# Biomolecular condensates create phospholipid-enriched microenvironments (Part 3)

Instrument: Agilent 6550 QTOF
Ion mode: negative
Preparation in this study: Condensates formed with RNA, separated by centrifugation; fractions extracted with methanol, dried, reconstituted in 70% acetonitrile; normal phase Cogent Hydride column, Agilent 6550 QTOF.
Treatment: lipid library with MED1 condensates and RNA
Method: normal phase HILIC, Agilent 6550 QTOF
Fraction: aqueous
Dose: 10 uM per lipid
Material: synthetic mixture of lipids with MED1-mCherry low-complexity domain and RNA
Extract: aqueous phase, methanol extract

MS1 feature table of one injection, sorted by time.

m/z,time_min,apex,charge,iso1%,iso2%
329.159,2.64,3.2e4,1,34,39
1035.997,2.64,8.7e3,-,-,-
251.177,2.64,7.4e3,-,-,-
144.970,2.66,1.4e4,-,-,-
327.146,2.67,1.7e4,-,-,-
204.049,2.67,1.3e4,-,-,-
207.051,2.67,1.3e4,-,-,-
200.024,2.69,4.3e4,-,-,-
120.046,2.69,2.4e4,-,-,-
269.132,2.69,1.9e4,-,-,-
221.131,2.69,1.6e4,-,-,-
166.019,2.69,1.0e4,-,-,-
265.091,2.69,8.9e3,-,-,-
501.167,2.69,6.4e3,-,-,-
192.991,2.69,6.3e3,-,-,-
249.081,2.71,3.2e4,-,-,-
70.946,2.71,2.8e4,-,-,-
470.137,2.71,1.7e4,-,-,-
242.053,2.71,1.3e4,-,-,-
143.009,2.71,9.6e3,-,-,-
275.113,2.71,8.1e3,-,-,-
525.198,2.71,8.1e3,-,-,-
189.076,2.71,7.5e3,-,-,-
72.943,2.73,2.1e4,-,-,-
358.048,2.73,1.2e4,-,-,-
125.947,2.73,1.0e4,-,-,-
96.922,2.74,2.1e4,-,-,-
455.121,2.74,1.6e4,-,-,-
155.007,2.74,1.2e4,-,-,-
196.029,2.76,3.2e4,-,-,-
218.943,2.76,2.0e4,-,-,-
222.043,2.76,1.8e4,-,-,-
261.062,2.76,1.5e4,-,-,-
347.146,2.76,1.3e4,-,-,-
182.010,2.76,1.2e4,-,-,-
191.129,2.77,4.2e4,-,-,-
238.039,2.77,3.7e4,-,-,-
573.178,2.77,3.1e4,-,-,-
214.038,2.77,1.8e4,-,-,-
135.030,2.79,4.6e4,-,-,-
340.003,2.79,4.3e4,-,-,-
579.174,2.79,3.7e4,-,-,-
421.062,2.79,3.5e4,-,-,-
168.982,2.79,3.3e4,-,-,-
215.033,2.79,3.3e4,-,-,-
427.088,2.79,3.1e4,-,-,-
495.151,2.79,3.0e4,-,-,-
385.039,2.81,4.7e4,-,-,-
328.982,2.81,4.6e4,-,-,-
170.009,2.81,2.6e4,-,-,-
135.895,2.82,4.3e4,-,-,-
285.003,2.82,4.3e4,-,-,-
163.988,2.82,3.8e4,-,-,-
255.088,2.84,4.4e4,-,-,-
811.239,2.84,3.6e4,-,-,-
170.993,2.84,2.8e4,-,-,-
103.004,2.84,2.5e4,-,-,-
200.989,2.86,3.9e4,-,-,-
389.049,2.86,3.3e4,-,-,-
342.023,2.87,3.2e4,-,-,-
119.035,2.87,2.7e4,-,-,-
282.039,2.89,3.6e4,-,-,-
356.036,2.89,2.6e4,-,-,-
190.966,2.91,3.8e4,-,-,-
335.039,2.91,3.2e4,-,-,-
132.954,2.91,3.1e4,-,-,-
267.014,2.92,2.7e4,-,-,-
424.061,2.94,4.6e4,-,-,-
252.015,2.94,3.0e4,-,-,-
342.010,2.99,3.6e4,-,-,-
175.061,2.99,2.5e4,-,-,-
72.993,3.01,3.3e4,-,-,-
316.042,3.01,2.9e4,-,-,-
376.990,3.01,2.3e4,-,-,-
100.004,3.02,2.8e4,-,-,-
347.000,3.04,3.8e4,-,-,-
249.978,3.07,3.3e4,-,-,-
130.993,3.07,2.7e4,-,-,-
393.012,3.09,3.8e4,-,-,-
607.140,3.11,2.6e4,-,-,-
389.014,3.14,3.1e4,-,-,-
162.983,3.17,4.5e4,-,-,-
155.002,3.17,4.2e4,-,-,-
170.082,3.19,3.0e4,-,-,-
289.272,3.21,4.3e4,-,-,-
201.053,3.24,3.1e4,-,-,-
289.278,3.27,4.5e4,-,-,-
333.036,3.27,3.3e4,-,-,-
168.986,3.32,3.8e4,-,-,-
182.997,3.34,2.7e4,-,-,-
253.038,3.35,3.5e4,-,-,-
194.991,3.39,3.7e4,-,-,-
215.058,3.40,4.2e4,-,-,-
164.987,3.40,4.1e4,-,-,-
342.006,3.47,3.4e4,-,-,-
335.043,3.50,4.1e4,-,-,-
102.020,3.77,3.2e4,-,-,-
197.021,3.97,2.9e4,-,-,-
395.053,3.98,2.9e4,-,-,-
182.997,4.00,3.6e4,-,-,-
114.934,4.05,4.5e4,-,-,-
118.993,4.05,3.1e4,-,-,-
791.120,4.08,3.0e4,-,-,-
269.248,4.10,2.8e4,-,-,-
187.072,4.12,3.9e4,-,-,-
158.106,4.15,3.3e4,-,-,-
72.993,4.18,2.7e4,-,-,-
491.043,4.23,4.7e4,-,-,-
146.041,4.23,3.6e4,-,-,-
395.053,4.48,2.6e4,-,-,-
72.993,4.59,2.7e4,-,-,-
72.993,4.79,2.7e4,-,-,-
146.041,4.91,3.3e4,-,-,-
194.990,4.96,2.8e4,-,-,-
188.982,5.14,3.8e4,-,-,-
158.106,5.21,2.4e4,-,-,-
167.002,5.24,3.6e4,-,-,-
241.217,5.27,2.8e4,-,-,-
128.035,5.37,4.0e4,-,-,-
170.991,5.72,3.0e4,-,-,-
241.217,5.95,2.6e4,-,-,-
170.082,6.20,4.4e4,-,-,-
128.035,6.26,3.8e4,-,-,-
241.217,6.32,2.4e4,-,-,-
336.049,6.36,2.9e4,-,-,-
241.217,6.65,2.5e4,-,-,-
277.181,6.84,2.7e4,-,-,-
99.009,6.88,2.8e4,-,-,-
199.170,6.88,2.5e4,-,-,-
649.117,7.16,3.5e4,-,-,-
117.030,7.17,4.2e4,-,-,-
73.040,7.19,3.0e4,-,-,-
393.012,7.39,2.4e4,-,-,-
127.077,7.52,4.6e4,-,-,-
215.067,7.52,2.7e4,-,-,-
233.078,7.52,2.6e4,-,-,-
551.066,7.61,4.4e4,-,-,-
352.050,7.64,3.4e4,-,-,-
146.010,7.66,4.4e4,-,-,-
143.073,7.69,3.4e4,-,-,-
189.040,7.69,3.2e4,-,-,-
473.033,7.70,3.7e4,-,-,-
370.060,7.74,3.1e4,-,-,-
333.039,7.75,4.6e4,-,-,-
174.938,7.77,2.7e4,-,-,-
248.082,7.79,4.0e4,-,-,-
149.009,7.79,3.3e4,-,-,-
188.020,7.85,4.2e4,-,-,-
174.953,7.85,2.6e4,-,-,-
170.992,7.85,2.3e4,-,-,-
216.986,7.92,3.5e4,-,-,-
627.137,7.92,3.4e4,-,-,-
203.056,7.92,2.4e4,-,-,-
130.088,7.95,3.3e4,-,-,-
147.030,7.95,3.2e4,-,-,-
118.994,7.99,2.8e4,-,-,-
174.948,8.00,2.6e4,-,-,-
130.998,8.02,4.3e4,-,-,-
205.034,8.02,2.4e4,-,-,-
163.025,8.04,3.3e4,-,-,-
330.198,8.05,2.3e4,-,-,-
181.026,8.05,2.2e4,-,-,-
429.333,8.07,4.0e4,-,-,-
168.991,8.07,2.1e4,-,-,-
130.052,8.09,3.6e4,-,-,-
177.041,8.09,3.0e4,-,-,-
156.030,8.09,2.6e4,-,-,-
44.997,8.12,2.9e4,-,-,-
941.209,8.15,1.8e4,-,-,-
649.110,8.15,1.7e4,-,-,-
256.236,8.17,4.2e4,-,-,-
173.046,8.17,3.6e4,-,-,-
130.088,8.17,2.5e4,-,-,-
333.031,8.17,1.5e4,-,-,-
183.002,8.17,1.5e4,-,-,-
295.029,8.17,1.4e4,-,-,-
72.993,8.20,2.1e4,-,-,-
185.155,8.20,2.1e4,-,-,-
187.025,8.20,1.3e4,-,-,-
89.024,8.22,3.2e4,-,-,-
220.989,8.22,2.3e4,-,-,-
71.014,8.22,2.2e4,-,-,-
328.986,8.22,1.9e4,-,-,-
313.971,8.22,1.4e4,-,-,-
199.170,8.23,3.9e4,-,-,-
309.000,8.23,1.9e4,-,-,-
192.992,8.23,1.3e4,-,-,-
170.992,8.25,2.4e4,-,-,-
119.035,8.25,1.5e4,-,-,-
294.982,8.25,1.1e4,-,-,-
191.007,8.25,1.1e4,-,-,-
316.182,8.27,4.0e4,2,30,-
264.968,8.27,2.4e4,-,-,-
655.353,8.27,2.2e4,-,-,-
182.989,8.27,2.0e4,-,-,-
129.092,8.27,1.9e4,-,-,-
225.011,8.27,1.8e4,-,-,-
575.212,8.27,1.5e4,-,-,-
337.205,8.27,1.1e4,-,-,-
209.013,8.30,4.7e4,-,-,-
220.940,8.30,2.6e4,-,-,-
210.990,8.30,2.0e4,-,-,-
100.005,8.30,1.6e4,-,-,-
218.993,8.30,1.1e4,-,-,-
60.993,8.32,4.1e4,-,-,-
165.021,8.32,2.6e4,-,-,-
251.006,8.32,1.6e4,-,-,-
327.032,8.32,1.5e4,-,-,-
262.955,8.32,1.4e4,-,-,-
146.989,8.32,1.2e4,-,-,-
199.134,8.32,1.2e4,-,-,-
73.030,8.32,1.2e4,-,-,-
434.861,8.32,1.1e4,-,-,-
370.868,8.33,4.4e4,-,-,-
287.953,8.33,4.0e4,-,-,-
208.935,8.33,2.5e4,-,-,-
297.279,8.33,2.1e4,-,-,-
244.988,8.33,2.1e4,-,-,-
202.999,8.33,1.3e4,-,-,-
240.132,8.33,1.2e4,-,-,-
185.117,8.33,1.1e4,-,-,-
141.017,8.35,3.3e4,-,-,-
210.973,8.35,2.7e4,-,-,-
483.135,8.35,2.1e4,-,-,-
226.994,8.35,1.8e4,-,-,-
217.046,8.35,1.8e4,-,-,-
290.953,8.35,1.7e4,-,-,-
419.035,8.35,1.3e4,-,-,-
430.835,8.35,1.3e4,-,-,-
129.019,8.35,1.3e4,-,-,-
353.213,8.35,1.2e4,-,-,-
204.016,8.37,2.6e4,-,-,-
213.186,8.37,2.4e4,-,-,-
325.180,8.37,1.6e4,-,-,-
285.004,8.37,1.3e4,-,-,-
229.045,8.37,1.2e4,-,-,-
135.971,8.37,1.2e4,-,-,-
181.026,8.37,1.2e4,-,-,-
172.026,8.38,4.5e4,-,-,-
289.957,8.38,3.0e4,-,-,-
146.045,8.38,2.6e4,-,-,-
204.053,8.38,2.4e4,-,-,-
250.002,8.38,1.7e4,-,-,-
39.004,8.38,1.7e4,-,-,-
246.990,8.38,1.6e4,-,-,-
259.005,8.38,1.4e4,-,-,-
121.030,8.38,1.3e4,-,-,-
333.028,8.38,1.2e4,-,-,-
374.017,8.38,1.2e4,-,-,-
418.056,8.38,1.2e4,-,-,-
207.006,8.38,1.0e4,-,-,-
393.012,8.40,1.4e4,-,-,-
326.994,8.40,1.4e4,-,-,-
356.009,8.40,1.1e4,-,-,-
411.030,8.41,4.0e4,-,-,-
242.988,8.41,2.5e4,-,-,-
352.042,8.41,2.2e4,-,-,-
433.015,8.41,1.9e4,-,-,-
267.014,8.41,1.7e4,-,-,-
307.006,8.41,1.1e4,-,-,-
92.996,8.41,1.1e4,-,-,-
186.041,8.41,1.1e4,-,-,-
275.009,8.41,1.1e4,-,-,-
216.011,8.41,1.0e4,-,-,-
325.012,8.41,9.0e3,-,-,-
140.987,8.41,8.6e3,-,-,-
359.007,8.43,1.3e4,-,-,-
530.996,8.43,1.3e4,-,-,-
294.983,8.43,1.2e4,-,-,-
290.011,8.43,1.2e4,-,-,-
270.252,8.43,1.2e4,-,-,-
412.026,8.43,1.0e4,-,-,-
345.042,8.43,1.0e4,-,-,-
571.014,8.43,9.7e3,-,-,-
320.999,8.43,9.4e3,-,-,-
302.011,8.43,8.9e3,-,-,-
287.005,8.43,8.9e3,-,-,-
267.233,8.43,8.2e3,-,-,-
515.022,8.43,8.0e3,-,-,-
471.012,8.43,7.9e3,-,-,-
338.018,8.43,7.8e3,-,-,-
569.017,8.43,7.6e3,-,-,-
549.016,8.43,7.4e3,-,-,-
348.013,8.43,7.3e3,-,-,-
481.016,8.43,7.3e3,-,-,-
397.015,8.43,7.2e3,-,-,-
575.015,8.43,7.0e3,-,-,-
521.015,8.43,7.0e3,-,-,-
207.051,8.45,2.4e4,-,-,-
455.005,8.45,1.3e4,-,-,-
418.076,8.45,1.3e4,-,-,-
61.018,8.45,1.0e4,-,-,-
330.894,8.45,9.3e3,-,-,-
543.009,8.45,9.3e3,-,-,-
493.012,8.45,9.2e3,-,-,-
519.015,8.45,8.3e3,-,-,-
461.007,8.45,8.2e3,-,-,-
545.015,8.45,7.8e3,-,-,-
501.017,8.45,7.8e3,-,-,-
366.016,8.45,7.5e3,-,-,-
463.013,8.45,7.0e3,-,-,-
553.009,8.45,6.8e3,-,-,-
497.015,8.45,6.7e3,-,-,-
449.017,8.46,4.2e4,1,30,-
182.994,8.46,2.0e4,-,-,-
511.818,8.46,1.6e4,2,66,-
509.004,8.46,1.5e4,-,-,-
423.011,8.46,1.1e4,-,-,-
115.077,8.46,1.1e4,-,-,-
475.013,8.46,1.0e4,-,-,-
372.016,8.46,9.5e3,-,-,-
505.012,8.46,8.7e3,-,-,-
299.008,8.46,8.3e3,-,-,-
587.016,8.46,7.1e3,-,-,-
561.015,8.46,6.9e3,-,-,-
665.024,8.46,6.5e3,-,-,-
792.575,8.48,3.7e4,1,52,-
431.013,8.48,1.3e4,-,-,-
305.008,8.48,1.1e4,-,-,-
441.007,8.48,1.1e4,-,-,-
225.146,8.48,9.5e3,-,-,-
507.015,8.48,8.7e3,-,-,-
252.133,8.48,8.6e3,-,-,-
425.015,8.48,8.0e3,-,-,-
128.998,8.48,7.9e3,-,-,-
79.957,8.48,7.7e3,-,-,-
407.015,8.48,7.7e3,-,-,-
432.016,8.48,6.9e3,-,-,-
383.016,8.48,6.9e3,-,-,-
346.016,8.48,6.9e3,-,-,-
237.147,8.48,6.4e3,-,-,-
611.020,8.48,6.3e3,-,-,-
452.018,8.48,6.3e3,-,-,-
196.924,8.50,4.2e4,-,-,-
234.158,8.50,3.8e4,-,-,-
324.023,8.50,2.5e4,-,-,-
830.521,8.50,2.3e4,1,45,-
227.040,8.50,2.0e4,-,-,-
129.056,8.50,2.0e4,-,-,-
196.886,8.50,1.5e4,-,-,-
302.998,8.50,1.4e4,-,-,-
427.004,8.50,8.2e3,-,-,-
443.012,8.50,7.8e3,-,-,-
197.154,8.50,7.3e3,-,-,-
619.024,8.50,6.4e3,-,-,-
216.909,8.52,4.4e4,-,-,-
156.928,8.52,1.8e4,-,-,-
469.019,8.52,1.5e4,-,-,-
215.347,8.52,1.4e4,-,-,-
205.033,8.52,1.4e4,-,-,-
274.020,8.52,1.2e4,-,-,-
182.012,8.52,1.1e4,-,-,-
158.939,8.52,1.1e4,-,-,-
317.020,8.52,1.1e4,-,-,-
226.004,8.52,1.1e4,-,-,-
407.142,8.52,9.4e3,-,-,-
368.014,8.52,8.3e3,-,-,-
465.013,8.52,7.2e3,-,-,-
499.015,8.52,7.0e3,-,-,-
187.064,8.52,7.0e3,-,-,-
251.867,8.52,7.0e3,-,-,-
314.874,8.52,6.7e3,-,-,-
402.012,8.52,6.3e3,-,-,-
251.129,8.53,3.9e4,-,-,-
409.001,8.53,1.5e4,-,-,-
270.991,8.53,1.5e4,-,-,-
228.205,8.53,1.4e4,-,-,-
304.028,8.53,1.4e4,-,-,-
205.160,8.53,1.2e4,-,-,-
273.007,8.53,1.0e4,-,-,-
451.016,8.53,1.0e4,-,-,-
149.046,8.53,8.9e3,-,-,-
410.013,8.53,7.9e3,-,-,-
197.020,8.55,1.5e4,-,-,-
272.924,8.55,1.4e4,-,-,-
210.992,8.55,1.3e4,-,-,-
274.896,8.55,1.2e4,-,-,-
195.925,8.55,1.0e4,-,-,-
193.036,8.55,1.0e4,-,-,-
298.021,8.55,9.4e3,-,-,-
177.935,8.55,9.1e3,-,-,-
379.013,8.55,7.6e3,-,-,-
569.020,8.55,7.1e3,-,-,-
178.934,8.55,6.4e3,-,-,-
320.011,8.55,6.3e3,-,-,-
296.922,8.56,2.6e4,-,-,-
336.860,8.56,1.8e4,-,-,-
163.024,8.56,7.2e3,-,-,-
328.020,8.56,7.1e3,-,-,-
283.006,8.56,7.0e3,-,-,-
513.018,8.56,6.8e3,-,-,-
599.019,8.56,6.4e3,-,-,-
218.944,8.58,2.1e4,-,-,-
231.009,8.58,1.4e4,-,-,-
459.002,8.58,9.4e3,-,-,-
380.017,8.58,8.9e3,-,-,-
457.012,8.58,8.5e3,-,-,-
103.004,8.58,8.4e3,-,-,-
115.040,8.58,7.4e3,-,-,-
204.992,8.58,7.3e3,-,-,-
